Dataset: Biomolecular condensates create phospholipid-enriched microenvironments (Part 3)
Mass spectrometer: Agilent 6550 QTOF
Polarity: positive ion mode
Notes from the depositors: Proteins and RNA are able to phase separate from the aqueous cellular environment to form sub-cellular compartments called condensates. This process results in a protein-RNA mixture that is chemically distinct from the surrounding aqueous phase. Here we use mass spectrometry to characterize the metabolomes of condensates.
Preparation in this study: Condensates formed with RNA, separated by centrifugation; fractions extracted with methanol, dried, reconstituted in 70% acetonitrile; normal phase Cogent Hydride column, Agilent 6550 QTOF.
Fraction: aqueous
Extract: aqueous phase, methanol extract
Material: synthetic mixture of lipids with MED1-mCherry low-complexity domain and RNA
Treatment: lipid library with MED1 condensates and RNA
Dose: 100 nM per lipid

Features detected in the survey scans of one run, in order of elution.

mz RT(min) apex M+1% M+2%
288.220 1.10 1.8e4 - -
427.378 1.10 1.7e4 - -
349.018 1.10 1.5e4 - -
409.369 1.10 1.5e4 - -
239.157 1.12 3.8e4 - -
314.271 1.12 2.9e4 - -
308.187 1.12 2.6e4 - -
355.233 1.12 2.5e4 - -
161.096 1.12 2.4e4 - -
341.196 1.12 2.3e4 - -
510.437 1.12 2.3e4 - -
383.352 1.12 2.0e4 - -
279.231 1.12 1.9e4 - -
303.270 1.12 1.7e4 - -
553.274 1.12 1.7e4 - -
385.327 1.12 1.6e4 - -
323.295 1.12 1.6e4 - -
476.301 1.12 1.5e4 - -
243.159 1.14 3.3e4 - -
330.265 1.14 2.7e4 - -
211.133 1.14 2.5e4 - -
357.298 1.14 2.1e4 - -
278.210 1.14 1.9e4 - -
254.140 1.14 1.9e4 - -
219.102 1.14 1.8e4 - -
202.144 1.14 1.7e4 - -
256.194 1.14 1.7e4 - -
296.213 1.14 1.6e4 - -
343.246 1.14 1.3e4 - -
297.279 1.15 4.7e4 - -
213.149 1.15 4.4e4 - -
496.421 1.15 3.7e4 - -
284.294 1.15 2.9e4 - -
230.175 1.15 2.6e4 - -
167.107 1.15 2.5e4 - -
329.272 1.15 2.3e4 - -
251.199 1.15 2.3e4 - -
369.301 1.15 2.3e4 - -
369.336 1.15 2.3e4 - -
328.212 1.15 2.2e4 - -
273.175 1.15 2.2e4 - -
197.154 1.15 2.1e4 - -
123.080 1.15 1.9e4 - -
370.333 1.15 1.9e4 - -
211.169 1.15 1.7e4 - -
333.313 1.15 1.6e4 - -
315.220 1.15 1.6e4 - -
283.189 1.15 1.5e4 - -
361.346 1.15 1.4e4 - -
311.257 1.17 5.1e4 24 -
279.160 1.17 4.6e4 - -
283.263 1.17 4.5e4 - -
149.060 1.17 4.1e4 - -
257.176 1.17 3.9e4 - -
325.273 1.17 3.8e4 - -
256.263 1.17 2.7e4 - -
287.226 1.17 2.6e4 - -
286.239 1.17 2.5e4 - -
532.353 1.17 2.4e4 - -
210.117 1.17 2.4e4 - -
232.155 1.17 2.3e4 - -
244.191 1.17 2.2e4 - -
95.085 1.17 2.1e4 - -
327.078 1.17 2.0e4 - -
200.129 1.17 2.0e4 - -
275.257 1.17 1.9e4 - -
309.280 1.17 1.9e4 - -
169.086 1.17 1.9e4 - -
228.232 1.17 1.8e4 - -
392.288 1.17 1.8e4 - -
473.265 1.17 1.7e4 - -
269.175 1.17 1.5e4 - -
193.122 1.17 1.5e4 - -
269.139 1.17 1.4e4 - -
228.201 1.17 1.4e4 - -
215.165 1.17 1.4e4 - -
313.273 1.19 5.1e4 - -
565.274 1.19 5.0e4 36 -
299.258 1.19 4.9e4 - -
213.185 1.19 4.7e4 - -
285.242 1.19 4.4e4 - -
475.298 1.19 4.3e4 - -
271.191 1.19 4.3e4 - -
285.207 1.19 4.2e4 - -
271.226 1.19 3.9e4 - -
195.138 1.19 3.7e4 - -
341.305 1.19 3.7e4 - -
267.196 1.19 3.4e4 - -
257.211 1.19 3.3e4 - -
327.254 1.19 3.3e4 - -
246.171 1.19 3.2e4 - -
249.185 1.19 3.1e4 - -
355.320 1.19 3.1e4 - -
181.122 1.19 2.9e4 - -
199.134 1.19 2.8e4 - -
243.195 1.19 2.8e4 - -
267.229 1.19 2.6e4 - -
259.157 1.19 2.6e4 - -
163.075 1.19 2.5e4 - -
325.309 1.19 2.5e4 - -
582.302 1.19 2.4e4 - -
363.362 1.19 2.4e4 - -
253.179 1.19 2.4e4 - -
216.159 1.19 2.3e4 - -
239.199 1.19 2.3e4 - -
267.123 1.19 2.2e4 - -
482.406 1.19 2.2e4 - -
215.128 1.19 2.1e4 - -
287.187 1.19 2.1e4 - -
313.145 1.19 2.1e4 - -
338.233 1.19 2.1e4 - -
225.184 1.19 2.1e4 - -
222.148 1.19 2.0e4 - -
229.179 1.19 2.0e4 - -
281.210 1.19 1.9e4 - -
199.097 1.19 1.9e4 - -
274.200 1.19 1.8e4 - -
165.090 1.19 1.8e4 - -
569.435 1.19 1.8e4 - -
123.044 1.19 1.7e4 - -
205.086 1.19 1.7e4 - -
129.065 1.19 1.6e4 - -
208.134 1.19 1.6e4 - -
922.010 1.19 1.5e4 - -
398.365 1.19 1.4e4 - -
213.113 1.19 1.4e4 - -
207.065 1.20 5.0e4 - -
327.289 1.20 4.2e4 - -
545.350 1.20 4.2e4 45 -
315.257 1.20 3.5e4 - -
323.185 1.20 3.3e4 - -
229.144 1.20 3.2e4 - -
309.171 1.20 3.1e4 - -
223.169 1.20 2.9e4 - -
301.239 1.20 2.9e4 - -
253.215 1.20 2.5e4 - -
111.044 1.20 2.5e4 - -
267.160 1.20 2.4e4 - -
273.208 1.20 2.4e4 - -
259.193 1.20 2.3e4 - -
347.013 1.20 2.3e4 - -
272.223 1.20 2.3e4 - -
339.335 1.20 2.2e4 - -
316.250 1.20 2.1e4 - -
265.181 1.20 2.1e4 - -
220.144 1.20 2.1e4 - -
295.262 1.20 2.0e4 - -
302.234 1.20 2.0e4 - -
279.268 1.20 1.9e4 - -
265.215 1.20 1.8e4 - -
285.133 1.20 1.8e4 - -
282.279 1.20 1.8e4 - -
308.301 1.20 1.7e4 - -
137.096 1.20 1.7e4 - -
262.179 1.20 1.7e4 - -
179.107 1.20 1.7e4 - -
270.171 1.20 1.6e4 - -
153.092 1.20 1.5e4 - -
419.088 1.20 1.5e4 - -
97.065 1.20 1.4e4 - -
228.165 1.20 1.3e4 - -
368.255 1.22 4.7e4 29 -
349.346 1.22 3.1e4 - -
540.448 1.22 2.6e4 - -
343.287 1.22 2.5e4 - -
265.252 1.22 2.3e4 - -
183.102 1.22 2.3e4 - -
261.242 1.22 2.1e4 - -
185.117 1.22 1.9e4 - -
172.097 1.22 1.9e4 - -
89.034 1.22 1.6e4 - -
526.432 1.22 1.6e4 - -
554.463 1.22 1.6e4 - -
399.345 1.22 1.6e4 - -
255.125 1.22 1.5e4 - -
335.230 1.22 1.5e4 - -
245.176 1.22 1.4e4 - -
226.151 1.22 1.2e4 - -
512.417 1.24 4.1e4 36 -
181.050 1.24 1.8e4 - -
261.167 1.24 1.3e4 - -
739.377 1.27 1.6e4 - -
915.435 1.27 1.4e4 - -
918.375 1.28 2.2e4 62 -
548.504 1.28 1.5e4 - -
683.315 1.30 1.2e4 - -
1353.067 1.30 7.6e3 94 -
713.358 1.30 6.0e3 - -
753.357 1.30 5.3e3 - -
31.556 1.32 3.4e4 - -
31.497 1.32 3.3e4 - -
31.616 1.32 2.5e4 - -
31.437 1.32 2.3e4 - -
30.552 1.32 1.9e4 - -
30.611 1.32 1.7e4 - -
1336.577 1.32 1.6e4 175 -
30.670 1.32 1.5e4 - -
30.494 1.32 1.2e4 - -
98.556 1.32 1.0e4 - -
98.749 1.32 9.3e3 - -
